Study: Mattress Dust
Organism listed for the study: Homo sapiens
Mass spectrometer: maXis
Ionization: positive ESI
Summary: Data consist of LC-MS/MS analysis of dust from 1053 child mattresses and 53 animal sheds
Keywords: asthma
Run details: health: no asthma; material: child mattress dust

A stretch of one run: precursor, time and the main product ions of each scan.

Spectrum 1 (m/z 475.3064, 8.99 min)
strong (>30%): 475.3042
medium (5-30%): 133.0868 177.1125 377.2133 472.2974 473.3417
weak (<5%): 144.0786 166.0898 199.0918 221.1403 333.1906 472.8017

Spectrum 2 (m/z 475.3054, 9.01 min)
strong (>30%): 475.3048
medium (5-30%): 133.0873 377.2093 473.3432
weak (<5%): 144.0766 177.1109 199.0958 289.1609 333.1880 334.1880 419.2201 437.2311 472.2885 472.8034

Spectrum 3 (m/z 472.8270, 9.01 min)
strong (>30%): 133.0850 144.0761 177.1122 289.1609 331.1654 333.1883 377.2144
medium (5-30%): 166.0864 221.1340 334.1880 413.2920 419.2254 421.2428 437.2296

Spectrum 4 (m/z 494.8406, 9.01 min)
strong (>30%): 133.0860 144.0774 166.0888 177.1105 289.1585 333.1845 377.2081
medium (5-30%): 375.1942 419.2183 481.2674 482.2705

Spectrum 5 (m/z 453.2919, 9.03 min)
strong (>30%): 453.2909
medium (5-30%): 133.0857 166.0905
weak (<5%): 221.1377 289.1606 333.1876 377.2118 437.2350 450.2876 450.7841

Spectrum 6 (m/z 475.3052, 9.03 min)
strong (>30%): 475.3028
medium (5-30%): 133.0869 144.0692 282.2751 289.1605 333.1855 375.2133 377.2197 473.3440

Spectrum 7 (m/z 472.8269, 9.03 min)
strong (>30%): 133.0863 166.0893 177.1110 377.2164

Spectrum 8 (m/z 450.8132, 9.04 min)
strong (>30%): 133.0864 144.0743 188.1025 221.1386 333.1867 375.1960 377.2104 437.2335

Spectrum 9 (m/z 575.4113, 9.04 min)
strong (>30%): 575.4106
weak (<5%): 283.2542

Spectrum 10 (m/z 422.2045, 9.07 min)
strong (>30%): 281.1335 365.1922
medium (5-30%): 111.0074 129.0178 139.0018 157.0141 185.0801 207.0612 309.1293 327.1423 369.1498 383.2036
weak (<5%): 296.0959 337.1097

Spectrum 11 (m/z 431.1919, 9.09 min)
strong (>30%): 311.2935 312.2968
medium (5-30%): 297.2756 298.2791 313.2956
weak (<5%): 188.9844 197.9881 198.9834 206.9959 220.9927 230.1506 429.3135

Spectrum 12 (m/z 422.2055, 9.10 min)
strong (>30%): 281.1357 365.1921
medium (5-30%): 111.0085 129.0192 139.0015 157.0143 185.0797 207.0616 255.2330 259.0474 309.1313 327.1367 369.1529 383.1992

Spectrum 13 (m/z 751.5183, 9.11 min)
strong (>30%): 751.5177

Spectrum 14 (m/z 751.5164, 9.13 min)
strong (>30%): 751.5178

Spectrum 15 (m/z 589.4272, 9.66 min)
strong (>30%): 589.4272
weak (<5%): 133.0898

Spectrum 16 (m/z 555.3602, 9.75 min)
strong (>30%): 555.3596
medium (5-30%): 133.0843 166.0897 177.1072

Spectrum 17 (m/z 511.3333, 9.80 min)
strong (>30%): 511.3319
medium (5-30%): 133.0857 177.1102 333.1845 377.2106

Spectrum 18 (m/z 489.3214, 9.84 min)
strong (>30%): 489.3210
medium (5-30%): 133.0863 144.0781 166.0893 177.1149 377.2088 481.2609
weak (<5%): 188.1027 333.1854 413.2777 419.2246 421.2274 487.3685

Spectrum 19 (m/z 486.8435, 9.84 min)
strong (>30%): 133.0852 144.0740 166.0903 177.1100 221.1396 265.1679 289.1545 333.1876 377.2111 437.2351 481.2549 485.3372

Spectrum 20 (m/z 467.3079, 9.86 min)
strong (>30%): 467.3088
medium (5-30%): 133.0828 144.0732 333.1906

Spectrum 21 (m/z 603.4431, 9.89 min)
strong (>30%): 603.4437
weak (<5%): 602.6002

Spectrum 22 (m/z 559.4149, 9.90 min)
strong (>30%): 559.4174

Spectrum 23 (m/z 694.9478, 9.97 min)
strong (>30%): 691.4938 694.9454
medium (5-30%): 144.0753 177.1127 485.3470 692.4980
weak (<5%): 133.0848 377.2158

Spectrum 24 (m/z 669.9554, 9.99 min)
strong (>30%): 133.0854 166.0878 177.1121 188.1043 289.1580 333.1917 421.2389
medium (5-30%): 117.0898 155.0953 210.1181 232.1323 309.1862 377.2119 441.3174

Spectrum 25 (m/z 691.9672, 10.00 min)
strong (>30%): 133.0854 144.0770 650.9251

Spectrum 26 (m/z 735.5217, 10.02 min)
strong (>30%): 735.5214

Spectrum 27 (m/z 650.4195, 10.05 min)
strong (>30%): 647.4680 648.4709
medium (5-30%): 283.2591 650.4194
weak (<5%): 133.0872

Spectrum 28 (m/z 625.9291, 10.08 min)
strong (>30%): 283.2616
medium (5-30%): 133.0853 284.2654
weak (<5%): 177.1125 285.2702 371.2234

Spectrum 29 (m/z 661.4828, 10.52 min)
strong (>30%): 661.4824

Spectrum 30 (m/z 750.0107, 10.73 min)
strong (>30%): 117.0931 133.0866 144.0778 155.0964 166.0878 177.1116 188.1043 210.1176 221.1349 341.3379 375.2053 421.2393 457.3142
